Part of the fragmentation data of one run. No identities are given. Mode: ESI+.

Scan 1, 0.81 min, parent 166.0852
[120.082, 100]; [121.082, 9]; [131.044, 6]; [144.026, 2]; [149.062, 13]; [164.013, 5]; [166.085, 85].

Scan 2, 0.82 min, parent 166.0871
[103.053, 4]; [104.057, 3]; [106.029, 2]; [120.079, 63]; [124.078, 4]; [143.988, 2]; [148.076, 4]; [151.008, 4]; [162.005, 7]; [166.088, 100].

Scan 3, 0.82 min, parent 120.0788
[120.019, 11]; [120.081, 100].

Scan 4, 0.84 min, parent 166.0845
[84.962, 6]; [107.049, 5]; [120.080, 100]; [121.085, 17]; [121.989, 2]; [131.046, 2]; [143.995, 8]; [162.009, 6]; [166.085, 94].

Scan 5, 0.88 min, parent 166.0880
[103.050, 3]; [107.046, 3]; [120.080, 84]; [121.082, 6]; [131.050, 5]; [149.053, 5]; [162.003, 8]; [166.087, 100].

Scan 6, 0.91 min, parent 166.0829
[103.053, 6]; [106.034, 2]; [120.080, 65]; [121.079, 2]; [125.090, 3]; [144.983, 2]; [149.058, 5]; [161.985, 2]; [162.014, 2]; [166.086, 100].

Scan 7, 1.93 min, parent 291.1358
[119.046, 28]; [139.039, 100]; [165.055, 88]; [179.067, 23]; [181.037, 28]; [182.095, 18]; [214.118, 27]; [250.935, 23]; [281.069, 43].

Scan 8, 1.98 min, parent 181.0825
[91.053, 8]; [95.081, 13]; [125.065, 12]; [141.962, 11]; [159.968, 24]; [160.182, 5]; [181.081, 100].

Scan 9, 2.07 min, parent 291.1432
[123.048, 13]; [139.038, 12]; [146.057, 5]; [161.056, 7]; [179.074, 6]; [182.089, 5]; [230.952, 4]; [249.078, 4]; [249.175, 4]; [291.141, 100].

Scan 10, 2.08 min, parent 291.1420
[139.037, 5]; [140.044, 3]; [161.057, 2]; [165.055, 8]; [166.052, 3]; [170.085, 3]; [181.052, 3]; [203.071, 3]; [274.042, 3]; [291.141, 100].

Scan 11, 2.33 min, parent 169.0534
[86.952, 1]; [93.031, 18]; [125.054, 5]; [126.022, 3]; [127.033, 5]; [141.049, 10]; [141.056, 12]; [169.050, 100].

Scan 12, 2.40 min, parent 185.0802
[111.079, 16]; [125.988, 14]; [130.084, 13]; [153.044, 9]; [153.060, 26]; [154.058, 13]; [168.093, 13]; [185.077, 100].

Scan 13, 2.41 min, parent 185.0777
[98.075, 9]; [125.058, 15]; [149.095, 13]; [153.054, 10]; [154.059, 8]; [166.093, 11]; [167.105, 9]; [170.065, 14]; [181.119, 10]; [185.081, 100].

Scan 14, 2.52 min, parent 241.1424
[143.114, 30]; [149.092, 24]; [197.125, 15]; [241.140, 100].

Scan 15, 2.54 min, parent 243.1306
[85.097, 6]; [107.086, 18]; [132.101, 15]; [171.060, 11]; [172.002, 20]; [185.059, 28]; [197.128, 100]; [207.140, 25]; [225.144, 18].

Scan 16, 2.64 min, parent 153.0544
[93.034, 18]; [94.036, 11]; [125.061, 19]; [153.053, 100].

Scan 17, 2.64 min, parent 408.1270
[99.040, 31]; [124.040, 93]; [166.049, 17]; [250.073, 100]; [251.077, 33]; [253.090, 18]; [268.082, 27]; [269.090, 31]; [369.128, 22]; [408.128, 85].

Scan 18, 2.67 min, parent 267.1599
[136.124, 24]; [187.070, 18]; [190.092, 24]; [204.074, 21]; [209.120, 27]; [224.095, 20]; [249.064, 28]; [249.112, 100]; [249.145, 24]; [251.167, 19].

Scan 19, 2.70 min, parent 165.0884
[121.052, 4]; [121.108, 8]; [123.080, 12]; [147.053, 9]; [147.122, 12]; [165.086, 100].

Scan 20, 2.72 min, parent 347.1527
[163.064, 21]; [186.060, 20]; [211.075, 100]; [212.080, 24]; [225.095, 27]; [233.100, 22]; [253.089, 20]; [257.094, 30]; [275.104, 40]; [311.126, 91].

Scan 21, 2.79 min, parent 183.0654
[95.050, 27]; [99.045, 8]; [123.041, 11]; [137.062, 16]; [145.929, 11]; [155.071, 30]; [159.972, 4]; [173.129, 15]; [177.976, 6]; [183.063, 100].

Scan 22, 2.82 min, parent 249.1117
[157.060, 6]; [172.081, 6]; [181.089, 8]; [191.103, 8]; [222.159, 11]; [231.134, 5]; [232.054, 14]; [233.117, 8]; [246.046, 6]; [249.116, 100].

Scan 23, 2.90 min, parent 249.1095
[107.088, 3]; [145.061, 6]; [159.078, 6]; [161.098, 5]; [170.073, 10]; [172.113, 3]; [190.073, 3]; [204.075, 7]; [216.082, 4]; [249.112, 100].

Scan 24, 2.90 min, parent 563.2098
[151.046, 16]; [203.051, 21]; [205.082, 17]; [224.091, 15]; [303.108, 14]; [309.038, 20]; [310.311, 14]; [353.133, 16]; [383.154, 23]; [563.210, 100].

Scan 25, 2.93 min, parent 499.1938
[153.014, 5]; [171.080, 6]; [181.052, 6]; [184.070, 5]; [269.036, 8]; [283.151, 11]; [284.151, 8]; [299.123, 5]; [339.184, 11]; [499.195, 100].

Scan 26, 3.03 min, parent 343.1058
[161.126, 8]; [181.048, 100]; [199.058, 16]; [265.154, 6]; [291.192, 7]; [296.050, 7]; [325.085, 13]; [327.078, 8]; [341.181, 7]; [343.110, 20].

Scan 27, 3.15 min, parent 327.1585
[85.025, 17]; [137.061, 50]; [151.041, 17]; [163.075, 78]; [175.072, 22]; [265.120, 17]; [295.141, 20]; [301.132, 31]; [325.202, 17]; [327.163, 100].

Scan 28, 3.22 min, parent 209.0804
[86.958, 15]; [95.046, 13]; [145.025, 9]; [149.059, 12]; [165.050, 13]; [177.063, 14]; [181.053, 11]; [191.071, 27]; [194.056, 17]; [209.078, 100].

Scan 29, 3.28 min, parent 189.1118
[107.085, 17]; [117.094, 20]; [125.092, 15]; [143.103, 19]; [149.135, 17]; [160.075, 24]; [167.979, 15]; [171.100, 12]; [172.112, 12]; [189.110, 100].

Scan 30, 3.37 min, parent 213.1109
[145.151, 4]; [162.008, 29]; [213.109, 100].

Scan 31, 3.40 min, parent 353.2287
[133.048, 9]; [211.096, 9]; [229.925, 9]; [252.062, 7]; [335.212, 12]; [348.001, 7]; [351.080, 8]; [351.174, 12]; [351.218, 25]; [353.231, 100].

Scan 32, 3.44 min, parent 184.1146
[121.108, 13]; [143.090, 11]; [156.142, 12]; [161.099, 41]; [163.116, 22]; [166.126, 13]; [167.106, 13]; [179.103, 11]; [181.124, 15]; [184.116, 100].

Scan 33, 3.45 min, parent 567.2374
[181.048, 100]; [189.125, 10]; [199.056, 16]; [207.130, 6]; [208.139, 7]; [309.180, 7]; [343.099, 12]; [344.095, 8]; [400.147, 7]; [451.143, 7].

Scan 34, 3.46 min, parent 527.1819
[181.049, 100]; [182.052, 11]; [185.078, 10]; [186.093, 4]; [199.061, 8]; [300.208, 4]; [325.091, 10]; [343.107, 10]; [344.113, 5]; [525.295, 4].

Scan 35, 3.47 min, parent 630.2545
[106.030, 14]; [163.073, 14]; [181.047, 19]; [203.108, 8]; [250.068, 16]; [268.082, 100]; [269.087, 17]; [286.099, 15]; [628.239, 13]; [630.253, 70].

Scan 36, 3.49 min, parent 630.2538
[106.026, 11]; [181.052, 15]; [250.071, 10]; [268.082, 100]; [269.101, 10]; [270.086, 13]; [286.088, 18]; [287.115, 10]; [329.138, 13]; [630.252, 50].

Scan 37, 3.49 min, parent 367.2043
[169.119, 8]; [181.055, 13]; [251.126, 21]; [265.141, 10]; [293.132, 10]; [309.167, 8]; [310.173, 11]; [347.175, 7]; [365.199, 13]; [367.206, 100].

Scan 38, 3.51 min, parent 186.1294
[101.055, 54]; [101.942, 63]; [145.101, 66]; [146.952, 28]; [163.094, 66]; [163.117, 100]; [163.142, 23]; [167.105, 52]; [177.023, 54]; [181.124, 89].

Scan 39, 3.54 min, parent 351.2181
[99.051, 32]; [169.027, 28]; [235.097, 30]; [235.148, 31]; [251.180, 37]; [257.119, 25]; [291.100, 29]; [297.138, 28]; [333.210, 48]; [349.200, 100].

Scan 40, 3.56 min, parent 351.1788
[83.048, 19]; [167.073, 17]; [185.041, 17]; [209.118, 20]; [235.094, 51]; [293.135, 18]; [303.184, 21]; [333.204, 16]; [335.199, 16]; [351.178, 100].

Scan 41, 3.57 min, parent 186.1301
[79.027, 9]; [121.068, 9]; [127.094, 12]; [139.075, 10]; [161.096, 9]; [162.010, 10]; [163.114, 49]; [164.118, 12]; [181.122, 13]; [186.130, 100].

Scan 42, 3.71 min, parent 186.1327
[75.028, 14]; [79.022, 15]; [138.000, 11]; [146.108, 7]; [163.114, 100]; [164.118, 8]; [167.038, 7]; [181.126, 40]; [182.134, 6]; [186.134, 70].

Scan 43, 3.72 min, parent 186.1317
[79.017, 11]; [99.068, 8]; [134.010, 10]; [145.069, 7]; [145.106, 13]; [163.112, 66]; [164.119, 17]; [181.122, 22]; [181.949, 8]; [186.131, 100].

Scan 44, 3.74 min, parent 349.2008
[93.068, 62]; [120.082, 100]; [125.060, 67]; [179.003, 63]; [201.046, 79]; [247.203, 61]; [249.151, 80]; [251.122, 79]; [331.187, 61]; [332.185, 66].

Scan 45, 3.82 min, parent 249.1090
[202.079, 9]; [203.016, 6]; [221.085, 9]; [230.131, 12]; [242.008, 5]; [249.112, 100].

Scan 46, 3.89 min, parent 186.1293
[95.012, 9]; [127.096, 8]; [138.999, 5]; [145.105, 12]; [162.952, 4]; [163.114, 100]; [164.113, 7]; [181.127, 59]; [182.125, 13]; [186.131, 87].

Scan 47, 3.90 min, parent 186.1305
[95.016, 6]; [103.061, 5]; [145.109, 22]; [163.116, 58]; [164.118, 5]; [167.107, 6]; [180.114, 6]; [181.126, 29]; [182.125, 3]; [186.132, 100].

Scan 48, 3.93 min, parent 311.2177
[127.073, 25]; [155.108, 18]; [165.127, 22]; [169.100, 17]; [186.126, 18]; [211.167, 71]; [275.202, 39]; [293.212, 100]; [295.191, 40]; [311.217, 35].

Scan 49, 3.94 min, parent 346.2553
[193.154, 15]; [193.176, 12]; [211.161, 14]; [275.201, 12]; [291.195, 12]; [293.206, 28]; [309.179, 12]; [311.221, 100]; [312.229, 12]; [346.259, 12].

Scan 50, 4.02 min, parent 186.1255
[83.051, 5]; [99.969, 5]; [107.054, 7]; [145.930, 6]; [153.132, 6]; [163.113, 100]; [168.989, 6]; [181.124, 62]; [182.128, 5]; [186.129, 82].

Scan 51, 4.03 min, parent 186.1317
[93.033, 5]; [95.020, 5]; [99.064, 4]; [107.054, 10]; [114.970, 7]; [127.094, 12]; [145.104, 15]; [163.114, 100]; [181.126, 15]; [186.130, 71].

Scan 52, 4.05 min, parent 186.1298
[85.028, 4]; [115.063, 5]; [125.989, 5]; [127.094, 14]; [145.105, 21]; [163.114, 100]; [164.118, 8]; [167.140, 3]; [181.124, 32]; [186.131, 59].

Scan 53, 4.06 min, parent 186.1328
[99.060, 4]; [115.960, 4]; [145.101, 14]; [157.032, 5]; [163.115, 100]; [167.145, 5]; [169.085, 4]; [181.124, 31]; [181.956, 6]; [186.131, 93].

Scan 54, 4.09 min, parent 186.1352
[93.038, 9]; [127.095, 6]; [128.099, 7]; [145.100, 6]; [163.114, 100]; [164.113, 9]; [165.104, 5]; [177.119, 9]; [181.128, 27]; [182.128, 10].

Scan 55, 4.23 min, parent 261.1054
[122.038, 33]; [198.960, 50]; [208.144, 100]; [227.144, 56]; [233.149, 44]; [242.033, 54]; [243.001, 74].

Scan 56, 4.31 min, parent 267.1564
[161.135, 10]; [163.113, 11]; [174.101, 10]; [179.145, 8]; [183.098, 12]; [207.138, 17]; [231.132, 17]; [267.154, 100].

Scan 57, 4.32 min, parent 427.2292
[301.025, 11]; [337.031, 10]; [351.207, 10]; [383.132, 6]; [393.213, 9]; [393.274, 6]; [407.194, 8]; [411.233, 11]; [425.216, 15]; [427.231, 100].

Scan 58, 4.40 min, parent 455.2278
[124.042, 10]; [227.051, 12]; [243.146, 8]; [246.142, 8]; [247.099, 9]; [251.123, 9]; [297.112, 8]; [307.197, 9]; [419.236, 8]; [455.230, 100].

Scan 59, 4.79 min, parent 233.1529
[105.068, 14]; [175.033, 14]; [193.121, 6]; [233.151, 100].

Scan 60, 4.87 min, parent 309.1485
[105.078, 7]; [114.100, 8]; [157.104, 10]; [161.055, 8]; [181.060, 11]; [215.113, 7]; [235.072, 18]; [249.097, 12]; [266.177, 7]; [309.151, 100].

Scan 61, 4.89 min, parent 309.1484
[103.053, 94]; [137.065, 68]; [161.055, 70]; [162.062, 58]; [163.077, 72]; [179.073, 96]; [207.133, 72]; [235.072, 100]; [245.150, 64]; [251.191, 67].

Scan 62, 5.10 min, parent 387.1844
[105.072, 21]; [113.060, 10]; [119.048, 56]; [138.061, 10]; [162.070, 19]; [229.083, 12]; [249.116, 42]; [267.128, 30]; [268.264, 100]; [269.267, 9].

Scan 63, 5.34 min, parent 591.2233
[137.059, 97]; [175.077, 30]; [190.095, 35]; [205.051, 79]; [227.130, 38]; [247.061, 100]; [248.070, 39]; [327.166, 45]; [328.161, 46]; [385.224, 32].

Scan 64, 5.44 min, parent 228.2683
[121.098, 14]; [127.075, 18]; [127.110, 13]; [209.156, 15]; [225.945, 5]; [228.270, 100].

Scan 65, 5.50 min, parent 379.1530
[125.101, 8]; [167.104, 9]; [177.161, 9]; [187.148, 8]; [243.935, 8]; [267.155, 15]; [277.193, 10]; [278.011, 10]; [362.209, 10]; [379.149, 100].

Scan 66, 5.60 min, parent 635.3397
[211.938, 75]; [239.089, 56]; [249.106, 100]; [296.199, 53]; [324.295, 82]; [333.167, 74]; [389.252, 61]; [447.237, 85]; [448.244, 49]; [633.359, 99].

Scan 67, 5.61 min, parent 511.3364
[93.070, 9]; [100.048, 13]; [105.068, 8]; [175.092, 10]; [212.080, 9]; [307.151, 10]; [461.320, 11]; [496.331, 11]; [509.214, 14]; [511.341, 100].

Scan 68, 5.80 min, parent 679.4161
[227.128, 4]; [247.169, 4]; [255.084, 4]; [303.133, 4]; [481.284, 4]; [491.311, 8]; [603.279, 4]; [663.407, 6]; [677.376, 5]; [679.419, 100].

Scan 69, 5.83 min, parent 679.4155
[211.101, 5]; [394.238, 3]; [397.255, 3]; [477.283, 3]; [491.313, 13]; [492.315, 9]; [551.299, 4]; [677.352, 4]; [677.394, 4]; [679.420, 100].

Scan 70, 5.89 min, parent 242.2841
[145.061, 13]; [242.284, 100].

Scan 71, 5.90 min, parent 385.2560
[113.056, 3]; [177.049, 11]; [249.117, 6]; [267.122, 11]; [270.028, 5]; [319.101, 9]; [319.266, 10]; [340.034, 5]; [383.327, 7]; [385.260, 100].

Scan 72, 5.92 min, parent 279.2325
[95.085, 25]; [96.092, 19]; [109.100, 19]; [124.118, 22]; [137.137, 12]; [192.145, 13]; [205.086, 15]; [209.163, 21]; [219.209, 13]; [279.235, 100].

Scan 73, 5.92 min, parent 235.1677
[86.098, 75]; [175.114, 98]; [177.011, 100]; [179.110, 33]; [193.092, 87].

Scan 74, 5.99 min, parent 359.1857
[148.986, 100]; [149.104, 21]; [150.981, 16]; [165.071, 17]; [167.110, 20]; [249.061, 19]; [300.129, 16]; [313.297, 25]; [357.339, 19]; [359.182, 88].

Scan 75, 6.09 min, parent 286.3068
[169.126, 7]; [231.203, 7]; [243.064, 7]; [269.210, 9]; [269.300, 6]; [270.061, 6]; [282.883, 3]; [284.333, 18]; [286.308, 100].

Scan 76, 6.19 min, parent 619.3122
[177.112, 12]; [247.930, 8]; [269.942, 7]; [287.947, 8]; [351.963, 8]; [353.955, 9]; [455.977, 8]; [499.361, 18]; [540.012, 11]; [619.310, 100].

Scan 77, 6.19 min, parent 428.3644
[96.088, 4]; [97.103, 4]; [128.086, 4]; [133.111, 5]; [143.068, 4]; [211.092, 3]; [257.167, 5]; [293.208, 3]; [309.279, 100]; [310.281, 23].

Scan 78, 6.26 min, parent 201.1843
[83.086, 11]; [93.068, 8]; [135.101, 5]; [155.013, 7]; [163.146, 8]; [201.182, 100].

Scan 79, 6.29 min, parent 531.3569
[173.130, 41]; [177.110, 32]; [189.012, 34]; [203.159, 30]; [227.068, 37]; [371.250, 100]; [431.279, 42]; [513.368, 37]; [529.320, 53]; [529.359, 69].

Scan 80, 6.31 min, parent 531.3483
[93.072, 100]; [189.107, 47]; [217.052, 45]; [227.127, 47]; [245.128, 66]; [341.207, 53]; [371.243, 71]; [372.251, 72]; [513.353, 47]; [529.362, 70].

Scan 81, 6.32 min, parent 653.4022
[184.069, 27]; [225.162, 5]; [255.229, 5]; [463.272, 5]; [465.304, 6]; [467.307, 7]; [635.407, 5]; [651.365, 9]; [651.443, 7]; [653.403, 100].

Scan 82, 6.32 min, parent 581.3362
[118.084, 60]; [141.091, 57]; [171.134, 59]; [211.096, 62]; [229.081, 77]; [301.143, 80]; [349.119, 60]; [393.221, 88]; [394.235, 58]; [579.319, 100].

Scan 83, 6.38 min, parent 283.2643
[93.066, 73]; [109.106, 84]; [127.110, 66]; [171.140, 100]; [197.080, 78]; [247.240, 55]; [265.210, 49]; [265.258, 56].

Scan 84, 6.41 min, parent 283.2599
[107.086, 33]; [111.123, 38]; [112.083, 32]; [121.104, 34]; [125.095, 38]; [153.123, 36]; [171.136, 32]; [191.178, 36]; [209.191, 35]; [265.255, 100].

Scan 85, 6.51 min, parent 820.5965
[121.099, 14]; [139.110, 14]; [169.129, 15]; [177.116, 25]; [413.301, 14]; [465.275, 13]; [521.395, 15]; [719.352, 16]; [801.455, 14]; [820.600, 100].

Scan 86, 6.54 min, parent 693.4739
[224.121, 1]; [283.263, 2]; [369.266, 2]; [485.332, 1]; [655.399, 1]; [677.477, 1]; [690.524, 2]; [691.380, 2]; [691.479, 1]; [693.474, 100].

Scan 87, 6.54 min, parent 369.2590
[153.070, 5]; [161.094, 6]; [215.024, 5]; [228.033, 5]; [245.073, 5]; [272.128, 6]; [327.080, 34]; [328.054, 7]; [333.232, 5]; [369.262, 100].

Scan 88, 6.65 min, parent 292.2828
[107.072, 21]; [169.193, 9]; [183.139, 11]; [192.950, 7]; [198.130, 11]; [213.234, 14]; [239.131, 11]; [247.166, 5]; [275.256, 100]; [276.260, 30].

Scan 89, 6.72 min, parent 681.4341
[184.072, 3]; [283.265, 4]; [293.206, 3]; [418.326, 3]; [429.246, 4]; [493.328, 5]; [497.314, 3]; [665.455, 4]; [679.425, 9]; [681.434, 100].

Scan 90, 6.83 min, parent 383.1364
[81.074, 20]; [120.068, 18]; [165.099, 20]; [199.150, 16]; [231.204, 18]; [251.044, 19]; [327.076, 100]; [328.087, 33]; [347.249, 18]; [381.352, 63].

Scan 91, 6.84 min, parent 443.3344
[107.083, 4]; [120.088, 4]; [131.049, 3]; [135.116, 3]; [161.098, 4]; [187.143, 4]; [282.256, 4]; [405.121, 5]; [426.307, 6]; [443.331, 100].

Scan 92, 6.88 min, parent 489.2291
[105.070, 100]; [120.055, 19]; [121.065, 10]; [155.052, 8]; [193.086, 9]; [217.162, 9]; [249.118, 23]; [253.212, 9]; [487.358, 96]; [489.227, 29].

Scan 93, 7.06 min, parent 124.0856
[89.003, 3]; [124.087, 100].

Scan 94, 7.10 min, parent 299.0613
[187.164, 18]; [190.996, 15]; [228.023, 12]; [269.987, 16]; [281.058, 20]; [282.049, 18]; [283.238, 13]; [284.035, 12]; [297.236, 10]; [299.062, 100].

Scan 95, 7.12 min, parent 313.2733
[95.083, 4]; [207.033, 2]; [257.245, 4]; [266.998, 2]; [281.049, 2]; [283.025, 3]; [299.061, 23]; [300.065, 5]; [301.062, 3]; [313.274, 100].

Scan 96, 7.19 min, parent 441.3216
[109.108, 3]; [177.167, 2]; [188.121, 3]; [201.163, 4]; [239.179, 2]; [351.170, 2]; [423.358, 3]; [425.340, 2]; [439.228, 2]; [441.317, 100].

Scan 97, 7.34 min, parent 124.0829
[83.058, 100].

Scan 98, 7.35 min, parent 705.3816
[177.117, 4]; [201.129, 4]; [231.124, 5]; [253.213, 4]; [287.159, 5]; [535.311, 4]; [585.427, 12]; [625.490, 6]; [703.435, 8]; [705.382, 100].

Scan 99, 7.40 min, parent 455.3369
[123.076, 7]; [141.092, 7]; [165.088, 8]; [188.153, 7]; [217.187, 9]; [271.210, 11]; [309.074, 7]; [450.233, 8]; [453.338, 10]; [455.330, 100].

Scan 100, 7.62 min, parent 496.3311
[85.103, 30]; [111.112, 29]; [133.082, 47]; [155.104, 36]; [155.177, 29]; [177.111, 51]; [178.116, 33]; [196.139, 49]; [313.313, 36]; [496.333, 100].

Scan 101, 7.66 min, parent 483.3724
[189.109, 8]; [204.186, 8]; [209.081, 10]; [282.174, 9]; [307.149, 8]; [339.297, 25]; [437.339, 8]; [467.357, 9]; [481.361, 26]; [483.372, 100].

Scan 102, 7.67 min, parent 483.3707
[99.113, 7]; [125.099, 13]; [217.138, 7]; [221.224, 10]; [251.118, 8]; [446.377, 8]; [466.333, 7]; [481.218, 9]; [481.367, 15]; [483.372, 100].

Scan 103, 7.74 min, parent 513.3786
[133.082, 4]; [245.219, 3]; [267.262, 3]; [299.154, 3]; [341.339, 3]; [419.330, 4]; [475.194, 4]; [477.333, 4]; [483.368, 3]; [513.377, 100].

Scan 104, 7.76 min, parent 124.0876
[124.037, 16]; [124.087, 100].

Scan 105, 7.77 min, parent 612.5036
[159.122, 9]; [176.062, 9]; [177.111, 12]; [187.115, 14]; [215.127, 15]; [265.188, 10]; [320.300, 9]; [595.482, 52]; [596.481, 8]; [612.510, 100].

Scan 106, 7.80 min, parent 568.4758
[89.062, 16]; [96.086, 15]; [161.136, 18]; [177.110, 18]; [201.156, 14]; [263.178, 16]; [283.281, 14]; [551.453, 41]; [552.451, 31]; [568.484, 100].

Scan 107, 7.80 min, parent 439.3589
[110.105, 100]; [125.128, 72]; [149.064, 58]; [179.178, 68]; [205.196, 65]; [247.174, 56]; [273.197, 55]; [287.207, 57]; [311.240, 61]; [338.304, 74].

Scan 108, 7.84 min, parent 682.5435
[125.056, 13]; [137.134, 10]; [168.039, 12]; [177.120, 19]; [227.119, 11]; [429.204, 12]; [519.318, 11]; [679.414, 17]; [680.436, 16]; [682.549, 100].

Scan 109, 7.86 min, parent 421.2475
[89.057, 7]; [151.098, 8]; [177.113, 7]; [195.114, 9]; [196.995, 37]; [215.155, 10]; [236.143, 9]; [309.120, 23]; [419.374, 26]; [421.245, 100].

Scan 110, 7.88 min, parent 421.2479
[79.056, 7]; [89.060, 8]; [133.088, 9]; [177.113, 10]; [195.125, 8]; [196.992, 28]; [239.149, 8]; [309.131, 10]; [419.316, 10]; [421.248, 100].

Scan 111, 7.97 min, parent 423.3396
[111.116, 6]; [147.122, 7]; [191.178, 7]; [211.105, 7]; [217.200, 7]; [235.256, 11]; [241.196, 7]; [245.191, 7]; [265.181, 10]; [423.342, 100].

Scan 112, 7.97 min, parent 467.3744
[149.095, 8]; [173.096, 5]; [187.153, 6]; [265.250, 6]; [279.200, 5]; [294.291, 6]; [385.347, 8]; [464.331, 10]; [465.381, 5]; [467.368, 100].

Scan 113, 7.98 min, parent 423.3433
[135.118, 9]; [152.159, 8]; [203.176, 7]; [217.118, 7]; [238.222, 8]; [268.174, 7]; [273.268, 8]; [407.336, 11]; [421.344, 7]; [423.344, 100].

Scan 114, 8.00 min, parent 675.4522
[117.091, 28]; [133.085, 100]; [177.112, 84]; [341.338, 35]; [371.218, 15]; [378.214, 16]; [393.198, 27]; [469.358, 20]; [513.404, 15]; [672.423, 18].

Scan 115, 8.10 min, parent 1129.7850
[237.160, 1]; [315.183, 1]; [399.122, 1]; [463.343, 2]; [533.354, 1]; [933.537, 1]; [1125.790, 2]; [1126.780, 1]; [1126.833, 2]; [1129.778, 100].

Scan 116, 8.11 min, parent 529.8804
[89.058, 37]; [133.085, 80]; [177.111, 100]; [188.103, 23]; [341.341, 36]; [395.226, 57]; [518.894, 23]; [521.875, 48]; [525.286, 30]; [529.881, 27].

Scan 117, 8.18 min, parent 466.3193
[89.059, 75]; [130.083, 77]; [155.178, 52]; [177.110, 100]; [279.146, 62]; [324.147, 57]; [415.261, 60]; [423.387, 62]; [463.399, 69]; [466.321, 87].

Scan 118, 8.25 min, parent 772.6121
[97.101, 10]; [133.086, 9]; [151.145, 5]; [163.074, 6]; [177.111, 13]; [251.125, 7]; [413.267, 21]; [414.265, 10]; [586.407, 6]; [772.612, 100].

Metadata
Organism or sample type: Homo sapiens
MS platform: maXis
Preparation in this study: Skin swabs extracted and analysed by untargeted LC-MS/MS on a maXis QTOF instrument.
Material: skin swab
Clinical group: healthy
Dataset: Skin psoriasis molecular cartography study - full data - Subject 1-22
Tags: Skin, Psoriasis
